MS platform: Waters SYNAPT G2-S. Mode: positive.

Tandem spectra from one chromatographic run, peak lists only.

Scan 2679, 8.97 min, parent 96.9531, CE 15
ProductMz  Height %
---------------------
72.150     100
94.083     86

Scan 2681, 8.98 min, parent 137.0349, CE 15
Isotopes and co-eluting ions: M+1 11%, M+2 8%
ProductMz  Height %
---------------------
97.468     9
98.952     20
120.542    100
121.079    25
128.802    22
137.034    33

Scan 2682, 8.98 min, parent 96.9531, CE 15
ProductMz  Height %
---------------------
53.981     100

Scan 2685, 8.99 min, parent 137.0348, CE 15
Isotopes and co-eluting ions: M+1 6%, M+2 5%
ProductMz  Height %
---------------------
58.037     30
75.950     100
89.926     15
95.031     20
96.953     11
98.981     33
119.028    58
125.014    9
137.036    15

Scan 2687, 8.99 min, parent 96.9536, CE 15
ProductMz  Height %
---------------------
67.929     100

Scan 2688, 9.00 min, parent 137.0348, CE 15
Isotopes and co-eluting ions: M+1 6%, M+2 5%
ProductMz  Height %
---------------------
117.317    100
132.376    39
133.151    36

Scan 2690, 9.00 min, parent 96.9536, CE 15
ProductMz  Height %
---------------------
78.287     100

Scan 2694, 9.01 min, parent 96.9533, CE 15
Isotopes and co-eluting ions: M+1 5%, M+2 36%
ProductMz  Height %
---------------------
59.196     45
60.254     100
87.549     35
91.693     38

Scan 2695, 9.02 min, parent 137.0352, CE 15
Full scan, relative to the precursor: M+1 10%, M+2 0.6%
ProductMz  Height %
---------------------
65.294     100
66.080     49
72.640     100
78.832     60
91.035     51

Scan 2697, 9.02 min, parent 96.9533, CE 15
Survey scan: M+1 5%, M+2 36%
ProductMz  Height %
---------------------
64.881     100

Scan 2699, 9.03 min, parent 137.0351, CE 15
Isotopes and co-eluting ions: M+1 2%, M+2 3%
ProductMz  Height %
---------------------
51.996     30
54.963     100
66.941     87
96.954     48
101.017    43
134.040    80

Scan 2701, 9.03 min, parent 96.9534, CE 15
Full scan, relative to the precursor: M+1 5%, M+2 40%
ProductMz  Height %
---------------------
60.926     100
87.874     97

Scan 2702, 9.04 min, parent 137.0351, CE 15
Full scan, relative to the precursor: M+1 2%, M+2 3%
ProductMz  Height %
---------------------
96.919     100
96.956     83

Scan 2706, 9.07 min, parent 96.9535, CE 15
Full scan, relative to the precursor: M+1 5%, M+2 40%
ProductMz  Height %
---------------------
65.242     51
65.729     87
68.604     80
74.475     53
75.001     96
83.309     51
86.272     62
92.789     53
94.371     100
95.155     47

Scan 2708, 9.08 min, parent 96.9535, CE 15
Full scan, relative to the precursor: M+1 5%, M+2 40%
ProductMz  Height %
---------------------
53.941     98
78.808     77
86.608     100

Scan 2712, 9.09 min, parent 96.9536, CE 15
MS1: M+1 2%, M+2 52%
ProductMz  Height %
---------------------
77.248     100
85.366     4
91.364     7

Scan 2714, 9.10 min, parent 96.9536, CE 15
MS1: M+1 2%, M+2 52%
ProductMz  Height %
---------------------
55.197     85
92.942     100

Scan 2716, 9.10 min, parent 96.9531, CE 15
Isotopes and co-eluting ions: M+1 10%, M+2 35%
ProductMz  Height %
---------------------
52.368     57
58.582     16
59.988     14
62.562     100
63.155     11
65.699     22
77.807     17
78.466     12
80.512     29
89.197     16

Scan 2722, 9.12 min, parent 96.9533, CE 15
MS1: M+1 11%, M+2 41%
ProductMz  Height %
---------------------
60.395     12
71.863     100

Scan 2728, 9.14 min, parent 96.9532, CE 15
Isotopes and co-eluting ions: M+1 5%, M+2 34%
ProductMz  Height %
---------------------
84.607     49
91.822     100

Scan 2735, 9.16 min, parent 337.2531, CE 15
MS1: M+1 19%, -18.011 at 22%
ProductMz  Height %
---------------------
155.079    12
171.111    12
179.080    22
183.110    18
194.103    18
209.128    100
210.130    14
227.138    24
319.242    50
337.254    85

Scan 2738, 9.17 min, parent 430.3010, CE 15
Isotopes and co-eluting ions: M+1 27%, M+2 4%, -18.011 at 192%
ProductMz  Height %
---------------------
157.095    16
199.143    15
209.128    34
213.160    14
227.139    17
319.241    39
337.253    67
338.256    16
412.289    100
413.292    26

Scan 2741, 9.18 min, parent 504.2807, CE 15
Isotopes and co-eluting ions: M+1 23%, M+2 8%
ProductMz  Height %
---------------------
375.882    1
404.227    1
406.248    1
422.242    1
442.269    1
450.240    1
469.254    1
486.261    4
487.266    1
504.281    100

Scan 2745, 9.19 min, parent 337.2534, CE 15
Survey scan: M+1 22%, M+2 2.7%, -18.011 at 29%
ProductMz  Height %
---------------------
155.079    24
157.094    15
179.079    21
183.111    25
209.128    97
210.133    22
227.139    32
319.241    50
320.247    13
337.254    100

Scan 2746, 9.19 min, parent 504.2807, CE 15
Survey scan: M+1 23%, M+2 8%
ProductMz  Height %
---------------------
406.240    1
407.248    1
422.242    1
424.256    1
425.264    1
450.238    1
468.249    1
486.260    4
487.266    1
504.281    100

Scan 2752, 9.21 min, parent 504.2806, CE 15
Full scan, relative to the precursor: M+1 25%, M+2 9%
ProductMz  Height %
---------------------
404.235    1
406.246    3
422.238    1
423.244    1
424.261    1
468.251    2
486.259    5
486.268    2
487.262    1
504.281    100

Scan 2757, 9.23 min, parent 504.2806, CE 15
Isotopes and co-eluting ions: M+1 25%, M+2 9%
ProductMz  Height %
---------------------
375.202    1
406.246    2
422.242    1
450.237    2
468.251    2
478.971    1
486.261    5
487.257    1
487.266    3
504.280    100

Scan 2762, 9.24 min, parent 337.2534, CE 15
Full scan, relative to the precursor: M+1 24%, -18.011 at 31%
ProductMz  Height %
---------------------
155.078    21
169.095    15
179.080    16
181.097    16
183.111    18
197.124    16
209.128    100
210.132    20
319.241    29
337.252    79

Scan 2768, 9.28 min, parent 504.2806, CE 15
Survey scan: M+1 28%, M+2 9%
ProductMz  Height %
---------------------
236.073    6
327.108    6
403.675    6
407.251    5
423.243    7
468.247    15
487.267    5
488.329    6
492.506    9
504.277    100

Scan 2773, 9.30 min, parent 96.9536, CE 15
ProductMz  Height %
---------------------
67.395     100
